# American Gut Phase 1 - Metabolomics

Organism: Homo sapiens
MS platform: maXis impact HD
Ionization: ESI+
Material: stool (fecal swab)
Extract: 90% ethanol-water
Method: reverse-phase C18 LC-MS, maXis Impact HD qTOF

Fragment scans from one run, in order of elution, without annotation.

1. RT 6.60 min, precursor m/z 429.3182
peak 120.0613 / 24, peak 127.1132 / 29, peak 137.1274 / 27, peak 152.1532 / 21, peak 200.9100 / 23, peak 247.2491 / 30, peak 271.1543 / 26, peak 277.2156 / 21, peak 279.1551 / 30, peak 296.2966 / 23, peak 322.2653 / 23, peak 324.3294 / 108, peak 325.2672 / 38, peak 377.2278 / 26, peak 427.2517 / 29, peak 427.2805 / 28, peak 427.3328 / 25, peak 429.3168 / 999

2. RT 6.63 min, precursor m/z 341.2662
peak 135.1158 / 60, peak 301.2174 / 44, peak 304.2711 / 56, peak 305.2886 / 69, peak 319.7252 / 63, peak 341.2643 / 999

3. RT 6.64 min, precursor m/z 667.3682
peak 89.0593 / 106, peak 119.0881 / 91, peak 227.1981 / 82, peak 255.2325 / 93, peak 283.2630 / 70, peak 325.2740 / 207, peak 379.9277 / 73, peak 427.2866 / 125, peak 547.3229 / 224, peak 548.3320 / 91, peak 605.3643 / 178, peak 607.3395 / 394, peak 608.3478 / 98, peak 664.3923 / 86, peak 664.4670 / 82, peak 665.3401 / 124, peak 665.3810 / 180, peak 667.3687 / 999

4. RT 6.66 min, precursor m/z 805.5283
peak 200.1485 / 33, peak 239.1612 / 48, peak 290.1859 / 31, peak 309.1422 / 33, peak 309.2578 / 60, peak 437.2514 / 35, peak 449.3144 / 55, peak 629.3594 / 48, peak 693.0734 / 31, peak 729.4027 / 35, peak 742.4367 / 33, peak 747.4056 / 65, peak 749.4063 / 56, peak 751.3817 / 35, peak 802.5679 / 35, peak 803.5313 / 31, peak 803.9938 / 40, peak 805.5262 / 999

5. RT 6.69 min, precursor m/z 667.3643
peak 147.1154 / 60, peak 227.1994 / 59, peak 247.2086 / 53, peak 307.2630 / 183, peak 325.2744 / 265, peak 326.2841 / 53, peak 485.3324 / 57, peak 545.3401 / 87, peak 547.3203 / 125, peak 607.3422 / 202, peak 608.3558 / 87, peak 633.4584 / 58, peak 651.4647 / 53, peak 663.4688 / 70, peak 664.3832 / 61, peak 664.4369 / 65, peak 665.3920 / 191, peak 667.3707 / 999

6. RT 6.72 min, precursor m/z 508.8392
peak 87.0410 / 30, peak 89.0607 / 185, peak 109.1015 / 29, peak 133.0852 / 156, peak 142.0265 / 48, peak 177.1098 / 98, peak 188.1033 / 49, peak 210.1163 / 66, peak 221.1396 / 41, peak 227.1972 / 44, peak 251.2001 / 37, peak 255.2309 / 999, peak 256.2340 / 177, peak 315.2120 / 34, peak 491.3699 / 32, peak 500.3331 / 67, peak 500.8301 / 48, peak 507.2931 / 137

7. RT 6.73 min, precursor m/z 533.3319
peak 89.0605 / 184, peak 177.1048 / 60, peak 188.1023 / 48, peak 193.1160 / 33, peak 227.2025 / 33, peak 255.2310 / 718, peak 256.2310 / 73, peak 271.1920 / 37, peak 293.2155 / 36, peak 325.2685 / 74, peak 417.2890 / 31, peak 522.3466 / 42, peak 522.8519 / 48, peak 530.3275 / 54, peak 530.8438 / 99, peak 531.2723 / 31, peak 531.3849 / 517, peak 533.3323 / 999

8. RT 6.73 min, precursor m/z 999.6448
peak 119.0869 / 37, peak 255.2312 / 153, peak 256.2336 / 42, peak 446.2573 / 35, peak 695.3853 / 42, peak 696.3762 / 34, peak 815.4156 / 46, peak 875.4493 / 35, peak 935.4530 / 53, peak 995.4819 / 182, peak 995.6784 / 72, peak 996.4142 / 32, peak 996.4929 / 108, peak 996.6921 / 94, peak 997.4201 / 32, peak 997.5107 / 106, peak 997.6978 / 37, peak 999.6494 / 999

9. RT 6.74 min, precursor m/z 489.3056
peak 89.0581 / 98, peak 109.1024 / 31, peak 123.1177 / 47, peak 133.0853 / 86, peak 166.0887 / 34, peak 175.0952 / 25, peak 185.1146 / 26, peak 210.1124 / 63, peak 233.2280 / 24, peak 255.2314 / 999, peak 256.2386 / 221, peak 257.2357 / 34, peak 353.2632 / 37, peak 478.3105 / 50, peak 478.8150 / 37, peak 486.8268 / 30, peak 487.3584 / 491, peak 489.3046 / 899

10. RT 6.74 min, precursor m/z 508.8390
peak 89.0599 / 91, peak 133.0834 / 136, peak 177.1105 / 34, peak 188.1028 / 40, peak 210.1188 / 29, peak 227.1684 / 26, peak 227.2003 / 60, peak 228.2007 / 34, peak 255.2306 / 999, peak 256.2336 / 128, peak 315.2179 / 25, peak 345.3174 / 24, peak 447.2717 / 27, peak 491.3789 / 27, peak 500.3282 / 62, peak 506.3167 / 25, peak 507.2875 / 108, peak 508.8348 / 68

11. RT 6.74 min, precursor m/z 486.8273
peak 89.0598 / 85, peak 95.0834 / 67, peak 133.0846 / 122, peak 166.0909 / 34, peak 177.1127 / 27, peak 210.1162 / 61, peak 211.2032 / 55, peak 212.2092 / 35, peak 232.1190 / 30, peak 255.1873 / 33, peak 255.2311 / 999, peak 256.2360 / 160, peak 257.2395 / 29, peak 313.2744 / 30, peak 373.2092 / 37, peak 377.2128 / 51, peak 478.3176 / 31, peak 485.3116 / 110

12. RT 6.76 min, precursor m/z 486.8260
peak 83.0842 / 23, peak 89.0590 / 170, peak 95.0839 / 27, peak 133.0842 / 57, peak 177.1158 / 34, peak 199.0935 / 22, peak 210.1152 / 29, peak 211.2031 / 54, peak 221.1444 / 22, peak 254.1451 / 32, peak 255.2322 / 999, peak 256.2371 / 122, peak 257.2379 / 40, peak 293.1979 / 37, peak 478.3168 / 27, peak 478.8199 / 46, peak 485.3169 / 45, peak 486.8286 / 25

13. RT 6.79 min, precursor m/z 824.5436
peak 255.2318 / 41, peak 256.2336 / 28, peak 595.3260 / 27, peak 820.5950 / 21, peak 824.5444 / 999

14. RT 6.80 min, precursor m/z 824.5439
peak 255.2302 / 37, peak 256.2318 / 22, peak 257.2366 / 13, peak 595.3268 / 38, peak 820.5844 / 19, peak 821.5844 / 15, peak 824.5443 / 999

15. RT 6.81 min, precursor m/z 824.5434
peak 255.2325 / 21, peak 256.2331 / 23, peak 595.3305 / 27, peak 820.5848 / 24, peak 821.5964 / 13, peak 824.5442 / 999

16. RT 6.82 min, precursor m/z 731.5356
peak 89.0590 / 47, peak 133.0849 / 67, peak 177.1117 / 26, peak 255.2312 / 999, peak 256.2345 / 180, peak 257.2379 / 20, peak 299.2551 / 12, peak 387.3082 / 14, peak 507.2765 / 19, peak 713.5034 / 89, peak 714.5082 / 35, peak 731.5348 / 308

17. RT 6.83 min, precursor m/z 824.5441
peak 255.2314 / 33, peak 256.2335 / 27, peak 257.2389 / 13, peak 595.3303 / 30, peak 820.5931 / 22, peak 824.5435 / 999

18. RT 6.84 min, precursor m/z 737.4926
peak 507.2771 / 12, peak 735.4873 / 999, peak 737.4931 / 102

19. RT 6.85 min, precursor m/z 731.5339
peak 89.0590 / 42, peak 133.0854 / 72, peak 177.1093 / 18, peak 255.2311 / 999, peak 256.2348 / 175, peak 257.2368 / 21, peak 387.3111 / 11, peak 507.2779 / 15, peak 713.5062 / 68, peak 714.5063 / 21, peak 731.5355 / 165

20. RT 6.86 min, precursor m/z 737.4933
peak 507.2770 / 10, peak 735.4874 / 999, peak 737.4935 / 110

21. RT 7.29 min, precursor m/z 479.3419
peak 89.0644 / 768, peak 116.9959 / 428, peak 133.0903 / 725, peak 149.0938 / 318, peak 155.1777 / 406, peak 171.1389 / 329, peak 174.0974 / 329, peak 175.1450 / 307, peak 177.1091 / 593, peak 202.1377 / 318, peak 203.1072 / 340, peak 217.1979 / 362, peak 223.1600 / 340, peak 269.2462 / 999, peak 311.2922 / 296, peak 318.2066 / 428, peak 399.0314 / 285, peak 477.3154 / 439

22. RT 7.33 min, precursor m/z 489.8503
peak 85.1037 / 82, peak 89.0589 / 195, peak 133.0849 / 151, peak 156.0687 / 38, peak 156.1021 / 44, peak 162.0195 / 64, peak 171.1361 / 201, peak 177.1097 / 95, peak 220.1878 / 39, peak 265.1466 / 42, peak 283.0341 / 37, peak 283.2638 / 999, peak 284.2651 / 172, peak 331.7066 / 40, peak 375.3273 / 42, peak 459.2780 / 50, peak 487.3696 / 93, peak 488.2996 / 132

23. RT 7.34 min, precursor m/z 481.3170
peak 89.0591 / 161, peak 124.0758 / 38, peak 131.0682 / 32, peak 133.0846 / 209, peak 166.0929 / 25, peak 177.1101 / 157, peak 178.1110 / 20, peak 195.1312 / 21, peak 219.1246 / 24, peak 221.1236 / 30, peak 239.2358 / 49, peak 265.1660 / 22, peak 283.1774 / 20, peak 283.2621 / 999, peak 284.2662 / 299, peak 285.2697 / 21, peak 309.1855 / 32, peak 479.3279 / 89

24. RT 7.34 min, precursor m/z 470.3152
peak 83.0817 / 82, peak 89.0580 / 277, peak 97.0995 / 62, peak 107.0687 / 53, peak 131.0769 / 50, peak 133.0849 / 147, peak 188.1098 / 48, peak 209.0885 / 50, peak 219.2135 / 48, peak 239.2389 / 99, peak 250.8262 / 50, peak 283.2583 / 999, peak 284.2646 / 310, peak 285.2678 / 52, peak 445.2391 / 49, peak 467.3054 / 48, peak 467.7757 / 67, peak 470.3150 / 156

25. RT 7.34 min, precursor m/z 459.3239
peak 80.0533 / 31, peak 89.0592 / 427, peak 123.1149 / 48, peak 133.0856 / 255, peak 175.0960 / 45, peak 177.1123 / 176, peak 178.1125 / 32, peak 223.1821 / 32, peak 239.2341 / 35, peak 239.2509 / 45, peak 283.2624 / 999, peak 284.2657 / 222, peak 305.2758 / 35, peak 424.1994 / 33, peak 425.3431 / 31, peak 441.7076 / 30, peak 457.2821 / 43, peak 457.3439 / 418

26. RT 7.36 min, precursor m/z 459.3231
peak 81.0709 / 33, peak 85.0990 / 21, peak 89.0588 / 354, peak 99.1205 / 21, peak 109.0996 / 27, peak 133.0843 / 217, peak 177.1092 / 140, peak 178.1250 / 23, peak 199.1241 / 40, peak 221.1354 / 71, peak 239.2356 / 30, peak 243.1474 / 38, peak 263.1941 / 23, peak 283.2639 / 999, peak 284.2683 / 184, peak 340.2167 / 27, peak 457.2675 / 23, peak 457.3517 / 136

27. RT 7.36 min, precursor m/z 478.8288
peak 89.0606 / 220, peak 95.0822 / 64, peak 101.8928 / 30, peak 109.1007 / 50, peak 111.0744 / 43, peak 113.0598 / 32, peak 133.0847 / 137, peak 146.0974 / 59, peak 177.1128 / 65, peak 188.1015 / 42, peak 227.1992 / 30, peak 239.2367 / 81, peak 243.1590 / 43, peak 265.1666 / 45, peak 283.2621 / 999, peak 284.2649 / 184, peak 285.2696 / 29, peak 439.0700 / 42

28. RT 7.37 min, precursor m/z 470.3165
peak 80.0591 / 29, peak 81.0686 / 40, peak 89.0571 / 31, peak 95.0841 / 36, peak 109.1028 / 35, peak 133.0862 / 47, peak 144.0768 / 40, peak 177.1119 / 33, peak 188.0970 / 29, peak 221.1413 / 69, peak 239.2304 / 39, peak 283.2630 / 999, peak 284.2623 / 249, peak 285.2711 / 26, peak 322.3058 / 43, peak 351.1974 / 32, peak 468.3349 / 74, peak 470.3157 / 182

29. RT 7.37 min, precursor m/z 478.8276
peak 87.0475 / 37, peak 89.0597 / 85, peak 107.0692 / 31, peak 133.0827 / 58, peak 137.1292 / 54, peak 153.1288 / 30, peak 177.1124 / 66, peak 188.1087 / 50, peak 210.1178 / 34, peak 221.1348 / 40, peak 239.2365 / 126, peak 240.2389 / 34, peak 283.2170 / 41, peak 283.2625 / 999, peak 284.2647 / 234, peak 285.2685 / 32, peak 424.3630 / 38, peak 451.0316 / 40

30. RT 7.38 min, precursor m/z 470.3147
peak 89.0581 / 148, peak 95.0858 / 47, peak 107.0874 / 63, peak 113.1319 / 65, peak 133.0878 / 67, peak 164.1034 / 48, peak 166.0958 / 51, peak 188.0715 / 85, peak 201.1120 / 60, peak 221.1415 / 51, peak 243.1510 / 52, peak 283.2616 / 999, peak 284.2642 / 203, peak 285.2705 / 60, peak 322.3098 / 74, peak 449.3634 / 88, peak 468.4696 / 59, peak 470.3156 / 242

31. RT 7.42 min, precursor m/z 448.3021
peak 83.0866 / 114, peak 95.0859 / 94, peak 98.9860 / 124, peak 144.0778 / 114, peak 171.1374 / 322, peak 177.0858 / 101, peak 181.1560 / 104, peak 206.1281 / 97, peak 209.1774 / 111, peak 239.2374 / 211, peak 240.2382 / 117, peak 255.2298 / 211, peak 281.1450 / 184, peak 283.2650 / 999, peak 284.2679 / 97, peak 377.2279 / 104, peak 432.2669 / 94, peak 445.3352 / 121

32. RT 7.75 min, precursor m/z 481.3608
peak 86.0600 / 423, peak 89.0582 / 491, peak 127.0372 / 610, peak 145.1016 / 474, peak 196.0970 / 694, peak 234.9754 / 406, peak 250.0182 / 423, peak 284.2613 / 745, peak 297.2743 / 948, peak 302.2934 / 474, peak 357.2626 / 627, peak 366.0785 / 610, peak 383.3270 / 423, peak 424.3492 / 457, peak 435.3391 / 525, peak 465.1070 / 440, peak 477.1681 / 423, peak 479.3235 / 999

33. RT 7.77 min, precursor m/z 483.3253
peak 121.0990 / 18, peak 131.0834 / 25, peak 133.0881 / 26, peak 137.0471 / 27, peak 219.0568 / 20, peak 233.1786 / 21, peak 244.1947 / 18, peak 245.2264 / 19, peak 286.1841 / 28, peak 358.2744 / 22, peak 372.9613 / 18, peak 423.4754 / 19, peak 463.1943 / 32, peak 465.2857 / 42, peak 480.3436 / 18, peak 481.2924 / 51, peak 481.3494 / 999, peak 483.3269 / 239

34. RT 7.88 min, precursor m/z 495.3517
peak 87.0459 / 27, peak 89.0591 / 277, peak 90.0622 / 34, peak 95.0888 / 26, peak 97.1016 / 45, peak 133.0838 / 253, peak 171.1360 / 59, peak 177.1112 / 175, peak 199.1232 / 30, peak 199.1688 / 26, peak 221.1373 / 45, peak 227.2016 / 41, peak 243.1512 / 32, peak 267.2673 / 27, peak 298.2810 / 45, peak 311.2942 / 999, peak 312.2975 / 217, peak 313.2997 / 33

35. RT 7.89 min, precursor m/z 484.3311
peak 87.0411 / 40, peak 89.0577 / 115, peak 111.1171 / 51, peak 123.1189 / 84, peak 144.0765 / 38, peak 166.0874 / 46, peak 177.1120 / 84, peak 227.1992 / 81, peak 232.1322 / 61, peak 267.2692 / 92, peak 311.2940 / 999, peak 312.2949 / 281, peak 313.3092 / 48, peak 481.3562 / 41, peak 482.2731 / 45, peak 482.3572 / 84, peak 482.3943 / 46, peak 482.4202 / 49

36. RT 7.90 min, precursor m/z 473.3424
peak 83.0845 / 35, peak 87.0430 / 36, peak 89.0601 / 179, peak 102.0666 / 40, peak 131.0673 / 41, peak 133.0848 / 149, peak 171.1356 / 96, peak 172.1432 / 35, peak 177.1105 / 103, peak 199.1696 / 60, peak 221.1380 / 29, peak 227.2000 / 80, peak 267.2639 / 39, peak 311.2938 / 999, peak 312.2980 / 176, peak 313.2964 / 45, peak 470.3341 / 48, peak 471.3188 / 40

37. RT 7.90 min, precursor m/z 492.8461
peak 87.0463 / 65, peak 89.0591 / 118, peak 95.0845 / 33, peak 102.0664 / 31, peak 124.0769 / 27, peak 133.0855 / 155, peak 177.1109 / 164, peak 178.1157 / 34, peak 199.1224 / 43, peak 199.1693 / 33, peak 221.1388 / 36, peak 222.1318 / 22, peak 227.1998 / 37, peak 297.2768 / 104, peak 298.2810 / 38, peak 311.2952 / 999, peak 312.2946 / 161, peak 490.3393 / 21

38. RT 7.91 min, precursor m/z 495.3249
peak 89.0588 / 182, peak 95.0865 / 38, peak 98.9833 / 21, peak 109.1012 / 17, peak 124.0781 / 18, peak 133.0853 / 235, peak 146.0938 / 22, peak 155.1003 / 19, peak 175.0964 / 19, peak 177.1122 / 139, peak 221.1416 / 21, peak 265.1644 / 45, peak 267.2724 / 31, peak 309.1887 / 16, peak 311.2935 / 999, peak 312.2969 / 187, peak 313.2981 / 20, peak 495.3219 / 868

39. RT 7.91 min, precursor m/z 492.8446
peak 80.0533 / 42, peak 81.0694 / 40, peak 83.0864 / 31, peak 87.0412 / 50, peak 89.0603 / 159, peak 133.0854 / 157, peak 137.1328 / 28, peak 155.1002 / 32, peak 177.1107 / 113, peak 199.1272 / 55, peak 221.1361 / 27, peak 227.2066 / 33, peak 265.1635 / 45, peak 283.1755 / 28, peak 297.2721 / 76, peak 311.2932 / 999, peak 312.2967 / 248, peak 362.2109 / 49

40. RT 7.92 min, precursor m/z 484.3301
peak 89.0597 / 100, peak 95.0839 / 26, peak 97.1029 / 28, peak 99.1199 / 27, peak 123.1161 / 27, peak 133.0843 / 44, peak 144.0793 / 29, peak 167.1834 / 23, peak 173.1549 / 23, peak 177.1108 / 43, peak 188.1041 / 27, peak 221.1336 / 23, peak 267.2681 / 78, peak 311.2932 / 999, peak 312.2950 / 215, peak 313.3040 / 36, peak 481.2640 / 25, peak 481.3564 / 27

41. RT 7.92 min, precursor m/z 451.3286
peak 81.0722 / 84, peak 85.0980 / 74, peak 89.0583 / 285, peak 131.0719 / 112, peak 133.0851 / 154, peak 149.0294 / 60, peak 171.1360 / 134, peak 177.1087 / 80, peak 183.1759 / 93, peak 227.1994 / 249, peak 267.1706 / 134, peak 267.2594 / 67, peak 283.1836 / 87, peak 295.0741 / 67, peak 309.1772 / 97, peak 311.2926 / 999, peak 312.2986 / 409, peak 314.3058 / 63

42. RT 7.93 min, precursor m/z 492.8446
peak 89.0588 / 131, peak 95.0851 / 29, peak 111.1183 / 27, peak 133.0822 / 180, peak 145.0907 / 25, peak 163.1511 / 29, peak 173.0128 / 26, peak 177.1109 / 86, peak 210.1226 / 25, peak 211.2047 / 29, peak 221.1389 / 48, peak 227.2052 / 36, peak 230.1539 / 26, peak 232.1023 / 28, peak 265.1523 / 37, peak 272.2215 / 26, peak 311.2932 / 999, peak 312.2991 / 171

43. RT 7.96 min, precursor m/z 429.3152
peak 89.0572 / 239, peak 90.0634 / 74, peak 123.1178 / 53, peak 133.0831 / 165, peak 155.1018 / 73, peak 177.1075 / 151, peak 193.1972 / 50, peak 221.1387 / 71, peak 227.1949 / 62, peak 243.2176 / 71, peak 267.2679 / 115, peak 309.1943 / 63, peak 311.2610 / 73, peak 311.2948 / 999, peak 312.3010 / 209, peak 392.8216 / 56, peak 427.3072 / 48, peak 427.3655 / 113

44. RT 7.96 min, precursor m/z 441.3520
peak 85.1037 / 93, peak 95.0816 / 90, peak 99.1169 / 81, peak 113.0616 / 90, peak 135.1144 / 73, peak 165.1593 / 78, peak 177.1654 / 64, peak 188.1012 / 78, peak 200.1339 / 125, peak 244.2211 / 87, peak 249.2536 / 84, peak 311.2325 / 93, peak 311.2945 / 645, peak 312.2992 / 125, peak 313.2903 / 64, peak 422.3366 / 81, peak 438.3922 / 90, peak 441.3550 / 999

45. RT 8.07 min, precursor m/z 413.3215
peak 111.1147 / 86, peak 123.0755 / 72, peak 147.1192 / 117, peak 163.1181 / 93, peak 253.1917 / 93, peak 288.1684 / 55, peak 311.2241 / 79, peak 311.2946 / 999, peak 343.3002 / 124, peak 367.3164 / 100, peak 372.3516 / 127, peak 396.3499 / 76, peak 411.2388 / 96, peak 411.3195 / 120

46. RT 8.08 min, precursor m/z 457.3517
peak 86.1048 / 68, peak 122.0686 / 124, peak 137.0457 / 77, peak 153.1313 / 87, peak 166.0835 / 71, peak 209.1252 / 114, peak 229.0451 / 65, peak 238.2419 / 71, peak 282.2782 / 71, peak 285.2501 / 65, peak 311.2951 / 804, peak 395.3057 / 99, peak 410.2101 / 90, peak 411.2788 / 93, peak 441.5358 / 102, peak 454.3307 / 102, peak 455.3181 / 152, peak 457.3467 / 999

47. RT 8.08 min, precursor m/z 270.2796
peak 97.0979 / 84, peak 270.2760 / 999

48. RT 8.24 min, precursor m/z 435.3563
peak 95.0857 / 27, peak 97.1030 / 24, peak 98.9832 / 999, peak 118.9939 / 27, peak 153.0897 / 22, peak 170.9664 / 22, peak 197.0157 / 32, peak 213.0033 / 61, peak 267.1733 / 47, peak 269.0809 / 25, peak 282.1033 / 27, peak 311.2936 / 436, peak 312.2946 / 70, peak 333.2400 / 21, peak 375.1981 / 25, peak 406.3084 / 22, peak 433.2958 / 29, peak 435.3552 / 32

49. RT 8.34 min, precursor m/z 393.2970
peak 119.0828 / 44, peak 131.0844 / 47, peak 145.0261 / 37, peak 145.1068 / 50, peak 149.0226 / 119, peak 150.0247 / 52, peak 152.0320 / 33, peak 165.0616 / 56, peak 167.0192 / 44, peak 191.1805 / 36, peak 200.1154 / 37, peak 265.1458 / 33, peak 281.1706 / 31, peak 354.2015 / 56, peak 391.0921 / 37, peak 391.3007 / 58, peak 391.3581 / 31, peak 393.2951 / 999

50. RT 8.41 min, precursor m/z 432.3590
peak 98.9826 / 999, peak 109.1000 / 150, peak 116.9934 / 92, peak 135.0787 / 77, peak 151.0715 / 73, peak 152.0824 / 73, peak 154.0882 / 58, peak 163.1524 / 65, peak 164.0838 / 209, peak 191.1040 / 446, peak 194.9981 / 65, peak 195.1730 / 68, peak 197.0130 / 66, peak 203.1075 / 99, peak 229.0000 / 90, peak 326.3082 / 60, peak 343.2739 / 68, peak 373.1284 / 61

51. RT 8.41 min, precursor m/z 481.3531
peak 81.0680 / 46, peak 85.0282 / 53, peak 87.0441 / 110, peak 109.1021 / 44, peak 121.1005 / 47, peak 139.1461 / 44, peak 178.0122 / 51, peak 187.1419 / 44, peak 199.1714 / 44, peak 250.1720 / 70, peak 257.2499 / 55, peak 283.2518 / 42, peak 285.2419 / 46, peak 313.2742 / 49, peak 314.3447 / 61, peak 321.2614 / 40, peak 465.3900 / 57, peak 481.3475 / 999

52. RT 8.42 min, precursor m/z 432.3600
peak 97.1027 / 52, peak 98.9836 / 999, peak 109.1006 / 115, peak 116.9922 / 72, peak 151.0730 / 149, peak 164.0807 / 86, peak 176.0819 / 68, peak 186.0420 / 51, peak 189.0917 / 81, peak 191.1051 / 750, peak 192.1077 / 145, peak 203.1011 / 79, peak 214.0060 / 54, peak 218.0222 / 52, peak 325.3148 / 54, peak 414.3436 / 50, peak 415.3489 / 90, peak 432.3595 / 616

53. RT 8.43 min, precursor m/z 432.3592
peak 81.0679 / 93, peak 98.9834 / 999, peak 109.0994 / 107, peak 151.0736 / 183, peak 152.0798 / 95, peak 164.0747 / 90, peak 173.0876 / 58, peak 176.0778 / 59, peak 180.9805 / 140, peak 189.0882 / 99, peak 191.1061 / 674, peak 192.1140 / 63, peak 211.0005 / 56, peak 293.0664 / 77, peak 415.3604 / 61, peak 429.2744 / 80, peak 430.2942 / 69, peak 432.3540 / 383

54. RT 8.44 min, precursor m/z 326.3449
peak 81.0489 / 66, peak 174.0874 / 48, peak 182.9118 / 46, peak 267.2841 / 59, peak 283.3043 / 79, peak 284.2949 / 999, peak 285.2903 / 166, peak 308.2114 / 71, peak 324.3076 / 130

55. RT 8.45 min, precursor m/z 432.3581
peak 98.9832 / 999, peak 109.1026 / 51, peak 151.0704 / 171, peak 152.0900 / 53, peak 163.0729 / 88, peak 164.0873 / 260, peak 173.1003 / 73, peak 176.0855 / 47, peak 189.1214 / 58, peak 191.1062 / 383, peak 192.1097 / 64, peak 213.0031 / 85, peak 228.9993 / 59, peak 267.9471 / 58, peak 291.1969 / 54, peak 313.2807 / 53, peak 403.3455 / 47, peak 415.3799 / 51

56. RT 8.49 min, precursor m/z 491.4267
peak 87.0408 / 48, peak 89.0589 / 176, peak 98.9853 / 70, peak 119.0917 / 50, peak 133.0868 / 103, peak 151.0755 / 83, peak 177.1112 / 109, peak 239.1478 / 148, peak 265.0617 / 53, peak 282.9667 / 55, peak 309.1147 / 53, peak 311.2933 / 999, peak 312.2978 / 109, peak 339.3107 / 52, peak 341.3234 / 89, peak 415.1315 / 53, peak 488.4058 / 75, peak 491.4235 / 345

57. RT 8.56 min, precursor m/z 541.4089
peak 87.0426 / 147, peak 95.0814 / 48, peak 117.0930 / 92, peak 142.0256 / 120, peak 227.1936 / 59, peak 282.3062 / 48, peak 283.2632 / 68, peak 284.2733 / 41, peak 311.3022 / 54, peak 312.3091 / 51, peak 355.0490 / 54, peak 372.1110 / 51, peak 479.3602 / 42, peak 499.3492 / 68, peak 520.5855 / 67, peak 538.3954 / 48, peak 539.4130 / 53, peak 541.4047 / 999

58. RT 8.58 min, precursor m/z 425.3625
peak 83.0497 / 56, peak 89.0440 / 136, peak 145.0606 / 54, peak 159.1085 / 90, peak 163.1074 / 67, peak 175.1091 / 77, peak 191.1067 / 69, peak 191.1747 / 56, peak 211.1623 / 64, peak 249.1178 / 46, peak 249.1891 / 59, peak 257.1996 / 64, peak 261.1934 / 54, peak 303.2313 / 61, peak 334.0768 / 51, peak 360.3302 / 69, peak 423.3221 / 138, peak 425.3578 / 999

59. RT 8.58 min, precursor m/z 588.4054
peak 87.0425 / 190, peak 117.0882 / 136, peak 148.0824 / 89, peak 166.1274 / 89, peak 177.1156 / 87, peak 199.1629 / 138, peak 227.1985 / 999, peak 228.2017 / 207, peak 267.9393 / 107, peak 271.2271 / 99, peak 283.2608 / 118, peak 311.2928 / 251, peak 557.9385 / 95, peak 558.0159 / 265, peak 572.4720 / 105, peak 585.4429 / 391, peak 586.0587 / 225, peak 586.4333 / 213

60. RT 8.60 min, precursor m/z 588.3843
peak 89.0603 / 97, peak 115.1097 / 152, peak 117.0898 / 268, peak 133.0848 / 105, peak 137.1345 / 69, peak 199.1673 / 112, peak 227.1990 / 999, peak 228.2025 / 113, peak 255.2302 / 100, peak 334.2381 / 99, peak 558.0109 / 167, peak 567.5028 / 80, peak 585.4239 / 169, peak 585.9145 / 92, peak 586.0560 / 282, peak 586.4088 / 72, peak 586.4368 / 76, peak 588.3862 / 833

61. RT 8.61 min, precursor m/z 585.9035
peak 86.0583 / 137, peak 87.0434 / 170, peak 95.0837 / 184, peak 102.0750 / 100, peak 175.1441 / 134, peak 175.9771 / 123, peak 199.1680 / 181, peak 227.2008 / 999, peak 228.2018 / 181, peak 311.2909 / 123, peak 334.2481 / 156, peak 345.3446 / 140, peak 348.2549 / 148, peak 411.9777 / 120, peak 558.0289 / 117, peak 582.9092 / 109, peak 583.4156 / 195, peak 585.9055 / 229

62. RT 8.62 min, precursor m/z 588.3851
peak 115.1112 / 213, peak 117.0892 / 180, peak 199.1719 / 135, peak 227.1982 / 904, peak 228.1995 / 155, peak 246.9231 / 123, peak 255.2251 / 125, peak 311.2960 / 120, peak 334.2370 / 128, peak 352.2534 / 145, peak 475.9906 / 163, peak 558.0222 / 225, peak 567.4897 / 193, peak 585.4225 / 138, peak 586.0539 / 579, peak 586.3848 / 150, peak 586.4243 / 158, peak 588.3843 / 999

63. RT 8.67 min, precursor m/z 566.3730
peak 111.0463 / 80, peak 117.0892 / 104, peak 227.1991 / 191, peak 228.2014 / 107, peak 233.1737 / 135, peak 255.2247 / 77, peak 282.2767 / 199, peak 283.2773 / 125, peak 309.3236 / 60, peak 310.3110 / 235, peak 311.2999 / 77, peak 327.3334 / 61, peak 408.3132 / 58, peak 545.5070 / 66, peak 563.9684 / 71, peak 564.3746 / 65, peak 564.4090 / 85, peak 566.3718 / 999

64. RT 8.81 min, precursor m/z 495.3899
peak 83.0883 / 48, peak 98.9832 / 999, peak 116.9958 / 57, peak 121.1000 / 40, peak 143.1085 / 52, peak 149.0970 / 40, peak 155.0079 / 92, peak 170.1603 / 45, peak 203.1783 / 43, peak 265.2499 / 47, peak 267.1678 / 195, peak 277.1362 / 48, peak 292.2239 / 42, peak 322.2233 / 42, peak 380.1607 / 45, peak 435.2824 / 40, peak 435.3565 / 228, peak 457.3405 / 72

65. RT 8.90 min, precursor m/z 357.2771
peak 133.1031 / 91, peak 135.1138 / 65, peak 145.1008 / 62, peak 149.1309 / 67, peak 161.1340 / 79, peak 163.1525 / 62, peak 172.1223 / 72, peak 177.0828 / 79, peak 179.1049 / 60, peak 195.1347 / 60, peak 208.9153 / 103, peak 215.1733 / 69, peak 225.1768 / 60, peak 235.1691 / 62, peak 247.1712 / 117, peak 261.1870 / 81, peak 339.2742 / 60, peak 357.2753 / 999

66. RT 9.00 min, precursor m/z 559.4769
peak 87.0430 / 743, peak 99.0810 / 405, peak 108.0874 / 635, peak 137.1047 / 567, peak 163.1450 / 513, peak 173.1247 / 432, peak 175.1367 / 743, peak 206.1396 / 473, peak 233.1812 / 378, peak 251.1815 / 405, peak 297.2073 / 419, peak 307.2813 / 446, peak 310.3150 / 432, peak 375.2894 / 419, peak 397.3469 / 419, peak 515.3254 / 999, peak 541.4570 / 581, peak 557.4454 / 756

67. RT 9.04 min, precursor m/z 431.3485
peak 85.1111 / 34, peak 98.9834 / 999, peak 111.1167 / 27, peak 113.1302 / 28, peak 116.9936 / 30, peak 165.0373 / 32, peak 167.0692 / 127, peak 180.1098 / 29, peak 193.0887 / 36, peak 221.1178 / 49, peak 267.1807 / 59, peak 275.1443 / 32, peak 317.2500 / 27, peak 403.3710 / 30, peak 414.2945 / 47, peak 429.2807 / 123, peak 429.3641 / 42, peak 431.3457 / 146

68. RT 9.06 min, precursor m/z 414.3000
peak 76.0403 / 69, peak 119.0837 / 110, peak 133.0987 / 194, peak 149.1293 / 69, peak 151.0735 / 280, peak 161.1340 / 69, peak 163.1469 / 65, peak 164.1472 / 110, peak 175.1463 / 112, peak 177.0906 / 114, peak 191.1007 / 110, peak 201.1591 / 132, peak 202.1613 / 80, peak 229.1583 / 91, peak 257.1955 / 82, peak 339.2732 / 108, peak 412.2902 / 84, peak 414.2952 / 999

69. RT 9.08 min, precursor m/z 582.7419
peak 81.0311 / 91, peak 115.0741 / 133, peak 117.0898 / 314, peak 175.1278 / 101, peak 177.1204 / 91, peak 212.9206 / 86, peak 233.1687 / 199, peak 282.2802 / 206, peak 283.2596 / 118, peak 284.2877 / 91, peak 308.3012 / 91, peak 310.2491 / 98, peak 313.1961 / 130, peak 535.5144 / 91, peak 558.0166 / 191, peak 580.3884 / 999, peak 580.5618 / 98, peak 580.8861 / 486

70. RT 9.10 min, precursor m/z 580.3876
peak 81.0279 / 112, peak 101.0560 / 105, peak 117.0882 / 105, peak 186.1224 / 159, peak 227.2031 / 89, peak 228.1978 / 103, peak 247.8362 / 159, peak 255.2354 / 98, peak 282.1870 / 85, peak 296.2361 / 83, peak 310.3072 / 103, peak 336.2611 / 83, peak 559.4694 / 110, peak 562.4494 / 87, peak 577.3872 / 85, peak 577.9081 / 132, peak 578.4113 / 101, peak 580.3876 / 999

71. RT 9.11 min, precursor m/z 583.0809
peak 100.1219 / 70, peak 111.1160 / 96, peak 117.0883 / 167, peak 133.0986 / 70, peak 186.1346 / 129, peak 193.1447 / 74, peak 226.9766 / 90, peak 227.2061 / 127, peak 244.1522 / 78, peak 273.1846 / 97, peak 291.2098 / 90, peak 296.2640 / 100, peak 523.8708 / 78, peak 558.0121 / 153, peak 580.3873 / 999, peak 580.8918 / 575, peak 581.2830 / 84, peak 581.4025 / 408

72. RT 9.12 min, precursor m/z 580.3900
peak 87.0430 / 231, peak 119.0667 / 122, peak 175.1339 / 177, peak 186.1276 / 112, peak 215.1427 / 207, peak 227.2019 / 384, peak 228.2011 / 116, peak 255.2343 / 122, peak 273.1948 / 126, peak 282.2784 / 235, peak 302.2267 / 166, peak 310.3076 / 221, peak 351.2285 / 126, peak 441.8241 / 119, peak 545.3641 / 136, peak 561.4655 / 166, peak 578.4268 / 146, peak 580.3920 / 999

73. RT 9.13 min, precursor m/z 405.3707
peak 81.0619 / 76, peak 85.1004 / 88, peak 98.9786 / 74, peak 111.0430 / 93, peak 123.1183 / 38, peak 124.0474 / 38, peak 127.1040 / 43, peak 151.0914 / 50, peak 155.0441 / 86, peak 166.0908 / 69, peak 197.1339 / 67, peak 219.1680 / 45, peak 223.1611 / 67, peak 225.1096 / 64, peak 364.3990 / 124, peak 405.3733 / 999

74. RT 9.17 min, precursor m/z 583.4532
peak 81.0313 / 24, peak 117.0890 / 52, peak 147.1064 / 26, peak 171.1402 / 32, peak 185.1215 / 26, peak 256.2717 / 45, peak 264.2715 / 37, peak 267.1746 / 26, peak 285.9536 / 29, peak 352.2325 / 24, peak 535.5111 / 44, peak 558.0143 / 56, peak 565.3658 / 24, peak 580.3918 / 47, peak 580.5455 / 26, peak 581.2892 / 27, peak 581.4402 / 999, peak 583.4542 / 650
